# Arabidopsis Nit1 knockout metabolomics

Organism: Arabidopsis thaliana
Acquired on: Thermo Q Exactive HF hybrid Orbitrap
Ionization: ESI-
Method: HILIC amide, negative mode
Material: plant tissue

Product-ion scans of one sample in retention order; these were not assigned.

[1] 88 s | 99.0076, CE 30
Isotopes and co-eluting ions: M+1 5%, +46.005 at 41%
71.0126=10000
99.0073=3367

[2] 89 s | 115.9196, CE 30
115.9197=10000
89.0129=2803
69.0821=1368
106.9538=1262

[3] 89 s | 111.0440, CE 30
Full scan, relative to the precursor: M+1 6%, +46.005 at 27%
111.0440=10000
98.6873=1300
96.4183=1139
64.3143=1052
56.2744=1010
60.8439=1002

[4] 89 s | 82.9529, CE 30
82.9529=10000
66.9579=652

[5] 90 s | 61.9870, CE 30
61.9870=10000

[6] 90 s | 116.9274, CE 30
116.9275=10000
59.0125=8774
99.9246=1808
73.0282=555

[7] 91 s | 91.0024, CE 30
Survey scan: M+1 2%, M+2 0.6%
56.9488=10000
71.7960=8403
62.7475=7822
62.3941=7637
73.7709=7617

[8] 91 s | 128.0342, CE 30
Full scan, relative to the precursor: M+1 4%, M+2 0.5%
128.0343=10000
72.6788=173

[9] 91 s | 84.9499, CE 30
84.9499=10000
68.9550=748

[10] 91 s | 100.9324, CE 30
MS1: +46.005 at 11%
100.9324=10000
57.0331=349
73.0280=185

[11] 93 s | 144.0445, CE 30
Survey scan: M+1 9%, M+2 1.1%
144.0445=10000
143.8637=59
144.0776=52

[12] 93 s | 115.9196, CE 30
115.9193=10000
89.0135=1724
72.0157=1431
55.0334=1179
83.0967=1076

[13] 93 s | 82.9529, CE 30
82.9529=10000
66.9580=752

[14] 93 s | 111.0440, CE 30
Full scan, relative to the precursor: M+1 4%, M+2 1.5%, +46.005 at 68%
83.0126=10000
111.0439=8057
70.2826=6362
57.5128=6064

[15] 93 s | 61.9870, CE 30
61.9870=10000

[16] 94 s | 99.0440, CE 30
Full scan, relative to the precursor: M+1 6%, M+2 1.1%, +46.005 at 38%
71.0125=10000
59.0521=4583

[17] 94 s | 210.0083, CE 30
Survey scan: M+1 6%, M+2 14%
110.3489=10000

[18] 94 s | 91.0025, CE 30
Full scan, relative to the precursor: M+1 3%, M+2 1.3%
86.9155=10000
61.5011=9177

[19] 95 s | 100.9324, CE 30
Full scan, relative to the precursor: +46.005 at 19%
100.9324=10000
73.0280=232

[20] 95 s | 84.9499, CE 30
84.9500=10000
68.9550=779

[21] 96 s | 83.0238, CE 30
66.9579=10000
83.0238=7104

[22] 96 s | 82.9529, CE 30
82.9529=10000
66.9579=711

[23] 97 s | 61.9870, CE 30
61.9870=10000

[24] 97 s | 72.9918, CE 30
72.9918=10000
51.6612=490

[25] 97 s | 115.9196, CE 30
115.9196=10000
72.0160=4246
89.0133=2622
99.9240=2413
71.0122=2334
57.0292=2040

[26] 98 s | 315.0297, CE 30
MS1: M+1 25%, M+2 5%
96.9589=10000
315.0296=6416
79.9561=1406
95.9511=507

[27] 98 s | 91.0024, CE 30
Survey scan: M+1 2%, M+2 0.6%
81.7433=10000
75.8044=9715
69.7621=9275
50.2632=9188
80.4757=8779

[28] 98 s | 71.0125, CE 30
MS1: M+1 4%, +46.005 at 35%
71.0126=10000
64.5548=328
58.4472=322
68.5854=314
63.5878=308

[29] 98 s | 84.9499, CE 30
84.9499=10000
68.9550=698

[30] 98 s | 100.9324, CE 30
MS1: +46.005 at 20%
100.9324=10000
59.0124=495
73.0281=272

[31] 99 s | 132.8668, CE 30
132.8668=10000
72.9918=126

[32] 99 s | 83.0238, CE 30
66.9579=10000
83.0238=6008

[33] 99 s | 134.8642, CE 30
134.8643=10000
134.8938=674
134.8402=86

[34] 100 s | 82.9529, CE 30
82.9529=10000
66.9579=722

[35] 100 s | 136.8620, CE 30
136.8618=10000
93.0446=6074

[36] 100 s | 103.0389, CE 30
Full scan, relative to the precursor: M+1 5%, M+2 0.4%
73.0282=10000
103.0389=1309

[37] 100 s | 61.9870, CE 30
61.9870=10000

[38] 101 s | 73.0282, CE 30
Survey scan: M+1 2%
73.0282=10000
55.0176=1880
50.2727=309

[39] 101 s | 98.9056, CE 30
98.9056=10000
71.0126=2308
65.0140=385
95.0471=378

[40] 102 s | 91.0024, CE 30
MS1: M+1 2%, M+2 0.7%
65.9407=10000
67.4637=9448
73.2392=9414

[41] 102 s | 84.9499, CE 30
84.9500=10000
68.9550=717

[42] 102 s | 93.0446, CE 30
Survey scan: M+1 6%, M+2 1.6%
93.0446=10000
66.0336=678
54.2242=135
88.7915=121
57.6436=116
50.1284=108

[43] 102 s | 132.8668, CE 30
132.8668=10000
132.8972=81

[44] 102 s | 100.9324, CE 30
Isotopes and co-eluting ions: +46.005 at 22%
100.9324=10000
73.0283=261
59.0126=157
91.1247=152

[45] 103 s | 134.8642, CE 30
134.8643=10000
85.0693=70

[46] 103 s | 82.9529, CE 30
82.9529=10000
66.9579=761

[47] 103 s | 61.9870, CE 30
61.9870=10000

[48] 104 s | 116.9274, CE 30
116.9275=10000
99.9247=1713
73.0282=129
59.0126=113

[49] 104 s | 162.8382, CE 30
162.8383=10000
61.9871=89

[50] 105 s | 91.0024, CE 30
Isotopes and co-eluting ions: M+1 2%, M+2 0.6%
71.1000=10000
55.5860=9186

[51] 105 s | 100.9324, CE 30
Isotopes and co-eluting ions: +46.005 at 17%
100.9324=10000
73.0282=244
62.0242=114
86.9745=97
